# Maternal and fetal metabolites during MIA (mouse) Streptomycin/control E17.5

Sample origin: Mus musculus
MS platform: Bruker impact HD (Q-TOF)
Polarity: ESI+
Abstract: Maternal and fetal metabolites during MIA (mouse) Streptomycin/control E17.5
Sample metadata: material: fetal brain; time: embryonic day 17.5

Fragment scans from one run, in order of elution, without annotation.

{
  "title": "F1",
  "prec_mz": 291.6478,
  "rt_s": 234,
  "peaks": [[269.947,304],[262.108,391],[253.013,272],[243.217,293],[210.967,511],[204.079,283],[190.040,293],[184.071,370],[166.169,359],[147.115,348],[143.093,315],[124.999,272],[123.060,337],[86.100,1000]]
}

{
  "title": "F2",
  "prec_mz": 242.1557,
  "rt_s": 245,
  "peaks": [[242.156,1000],[239.998,40],[223.208,43],[214.158,177],[209.152,62],[185.131,48],[185.078,47],[184.116,64],[172.111,75],[166.066,42],[156.085,38],[147.066,38],[144.083,59],[99.082,40]]
}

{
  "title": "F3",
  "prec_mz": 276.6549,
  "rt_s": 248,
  "peaks": [[274.012,449],[245.113,551],[235.171,571],[235.124,510],[225.063,490],[216.982,510],[216.956,510],[214.944,1000],[198.966,428],[168.085,510],[159.044,735],[145.105,428],[112.996,653],[109.104,531]]
}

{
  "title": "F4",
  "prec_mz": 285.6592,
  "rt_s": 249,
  "peaks": [[279.996,354],[277.153,473],[276.853,563],[275.982,300],[270.187,582],[267.772,373],[264.154,391],[228.142,318],[226.127,646],[224.113,563],[212.143,336],[204.948,309],[184.074,1000],[130.889,309]]
}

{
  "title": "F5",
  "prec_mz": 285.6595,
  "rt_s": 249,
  "peaks": [[277.151,788],[270.186,1000],[244.030,425],[226.157,265],[215.027,327],[212.151,442],[210.974,257],[190.962,292],[184.074,301],[180.960,327],[172.954,354],[170.095,407],[169.046,283],[158.030,372]]
}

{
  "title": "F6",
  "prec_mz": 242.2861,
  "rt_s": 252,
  "peaks": [[242.286,1000],[222.105,24],[221.996,18],[219.006,21],[214.164,40],[213.117,11],[205.165,13],[188.075,21],[172.107,29],[167.025,12],[161.089,22],[156.087,21],[152.084,10]]
}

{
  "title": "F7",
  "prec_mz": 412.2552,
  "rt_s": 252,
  "peaks": [[412.254,1000],[410.212,79],[361.206,95],[343.204,174],[288.243,110],[287.240,172],[248.092,91],[244.896,93],[191.178,75],[175.148,116],[149.103,81],[135.117,89],[126.023,187],[119.084,102]]
}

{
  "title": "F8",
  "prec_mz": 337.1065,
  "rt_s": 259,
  "peaks": [[337.107,1000],[326.185,163],[288.140,118],[281.254,145],[280.993,84],[239.037,80],[203.104,87],[198.965,114],[184.074,91],[167.958,87],[161.097,84],[134.011,87],[128.989,103],[121.099,106]]
}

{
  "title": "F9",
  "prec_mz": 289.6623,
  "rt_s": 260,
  "peaks": [[288.113,513],[281.169,776],[272.199,710],[270.967,631],[256.010,1000],[240.091,790],[214.160,881],[208.051,460],[175.031,434],[168.038,434],[163.013,553],[139.032,421],[135.117,513],[83.091,487]]
}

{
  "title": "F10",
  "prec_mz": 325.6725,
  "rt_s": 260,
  "peaks": [[321.206,180],[310.276,170],[290.163,1000],[258.032,160],[242.989,237],[240.099,227],[224.102,165],[210.965,165],[194.099,160],[184.074,381],[167.105,170],[125.001,165],[88.041,268],[82.946,175]]
}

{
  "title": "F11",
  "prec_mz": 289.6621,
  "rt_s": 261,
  "peaks": [[272.199,640],[262.145,488],[256.006,1000],[254.999,442],[240.103,907],[210.970,430],[187.132,372],[169.050,372],[164.091,360],[157.084,419],[136.130,442],[121.101,419],[97.100,698],[85.100,500]]
}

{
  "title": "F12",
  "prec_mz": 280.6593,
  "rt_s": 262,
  "peaks": [[273.013,303],[240.096,296],[228.981,366],[226.256,260],[216.979,430],[184.073,1000],[180.959,796],[167.076,239],[154.942,458],[125.000,542],[118.921,423],[112.995,246],[109.101,310],[104.110,345]]
}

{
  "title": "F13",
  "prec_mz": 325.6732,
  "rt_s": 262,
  "peaks": [[305.087,405],[290.164,1000],[286.309,291],[281.152,380],[279.200,468],[272.149,329],[266.994,354],[184.077,658],[174.961,316],[172.954,354],[170.132,405],[165.013,304],[161.130,354],[136.930,684]]
}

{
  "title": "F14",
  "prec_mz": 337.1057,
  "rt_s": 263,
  "peaks": [[337.107,1000],[329.924,54],[299.210,96],[299.164,172],[298.039,149],[291.140,96],[289.117,111],[288.265,61],[281.874,199],[281.252,410],[279.082,77],[205.007,69],[193.077,126],[152.988,88]]
}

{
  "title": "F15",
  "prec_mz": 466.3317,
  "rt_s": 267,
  "peaks": [[466.333,263],[464.318,1000],[464.268,124],[464.180,81],[429.978,67],[411.656,81],[388.962,69],[327.297,151],[310.317,118],[310.277,67],[292.304,216],[183.122,69],[140.068,98],[109.107,77]]
}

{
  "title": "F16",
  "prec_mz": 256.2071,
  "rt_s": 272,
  "peaks": [[256.208,1000],[234.011,120],[224.153,120],[212.136,173],[211.011,100],[198.129,108],[173.967,189],[169.004,157],[163.158,133],[160.905,100],[134.098,120],[130.065,120],[105.074,112],[79.054,108]]
}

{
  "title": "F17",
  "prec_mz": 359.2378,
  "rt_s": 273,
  "peaks": [[359.236,1000],[348.002,134],[342.222,137],[326.903,88],[301.009,137],[275.927,91],[268.969,81],[262.211,88],[257.214,107],[256.229,329],[256.213,326],[239.108,130],[228.203,91],[214.970,107]]
}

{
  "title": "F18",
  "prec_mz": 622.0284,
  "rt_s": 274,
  "peaks": [[622.030,1000],[604.068,35],[540.018,34],[351.967,31],[341.310,74],[334.969,38],[311.951,36],[289.944,43],[283.015,60],[274.098,38],[264.941,37],[229.965,32],[184.077,146],[177.159,38]]
}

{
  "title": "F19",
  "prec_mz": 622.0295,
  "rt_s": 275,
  "peaks": [[622.029,1000],[620.304,74],[619.347,74],[559.019,82],[540.012,118],[477.992,64],[475.996,66],[391.972,107],[341.309,82],[341.271,80],[321.242,101],[309.959,93],[283.026,80],[245.939,107]]
}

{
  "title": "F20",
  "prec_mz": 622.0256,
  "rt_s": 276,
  "peaks": [[622.030,1000],[507.397,50],[422.737,47],[406.048,50],[341.317,91],[298.742,49],[285.956,62],[284.039,46],[278.206,45],[229.087,46],[228.918,85],[184.079,180],[153.035,60],[125.991,68]]
}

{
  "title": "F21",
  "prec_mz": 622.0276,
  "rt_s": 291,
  "peaks": [[622.032,1000],[620.286,64],[606.970,58],[548.743,65],[540.009,88],[479.085,57],[476.970,55],[461.271,102],[443.259,115],[341.306,206],[283.016,170],[265.014,58],[245.938,55],[155.012,54]]
}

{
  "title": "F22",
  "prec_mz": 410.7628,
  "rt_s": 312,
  "peaks": [[410.762,718],[408.257,95],[384.238,117],[361.209,304],[361.160,154],[343.195,1000],[339.223,142],[319.071,123],[219.219,168],[184.074,106],[175.045,92],[169.026,193],[163.015,92],[104.066,115]]
}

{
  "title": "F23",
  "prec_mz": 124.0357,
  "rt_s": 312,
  "peaks": [[124.038,1000],[80.050,1000]]
}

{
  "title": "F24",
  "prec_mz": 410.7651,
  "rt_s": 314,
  "peaks": [[410.763,473],[362.208,181],[361.206,550],[357.239,111],[348.121,148],[344.194,218],[343.197,1000],[337.206,124],[331.215,346],[317.679,107],[296.001,117],[283.264,107],[166.063,191],[142.025,107]]
}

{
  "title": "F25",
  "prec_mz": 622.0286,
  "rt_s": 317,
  "peaks": [[622.029,1000],[583.770,47],[558.028,48],[539.990,64],[539.689,48],[490.264,48],[371.964,52],[337.109,62],[292.910,48],[262.251,52],[246.922,69],[227.930,55],[163.114,58],[135.026,48]]
}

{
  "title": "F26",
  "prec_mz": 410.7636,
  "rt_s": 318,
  "peaks": [[410.761,1000],[408.262,135],[400.789,111],[372.279,105],[362.208,395],[361.204,603],[349.227,105],[344.207,202],[343.194,991],[339.227,157],[331.229,108],[310.311,461],[184.077,166],[83.022,114]]
}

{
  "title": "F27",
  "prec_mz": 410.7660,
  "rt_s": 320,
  "peaks": [[410.767,913],[392.770,141],[368.208,145],[362.206,236],[361.208,585],[357.231,141],[343.195,1000],[331.213,156],[313.216,247],[311.303,137],[310.306,262],[184.076,182],[163.017,418],[86.098,160]]
}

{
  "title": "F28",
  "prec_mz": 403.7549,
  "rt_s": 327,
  "peaks": [[403.758,532],[399.206,278],[381.752,476],[369.974,254],[351.911,341],[343.199,1000],[331.220,889],[313.389,254],[303.192,817],[281.946,286],[277.146,270],[247.946,262],[161.013,246],[154.940,333]]
}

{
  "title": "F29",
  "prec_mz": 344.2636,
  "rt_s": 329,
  "peaks": [[344.264,1000],[342.339,369],[342.247,156],[298.927,139],[298.258,131],[283.263,430],[283.202,135],[255.212,143],[202.969,127],[169.002,119],[135.109,123],[116.052,115],[109.101,143],[88.022,119]]
}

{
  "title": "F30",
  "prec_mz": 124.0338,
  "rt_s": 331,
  "peaks": [[116.974,870],[80.050,1000]]
}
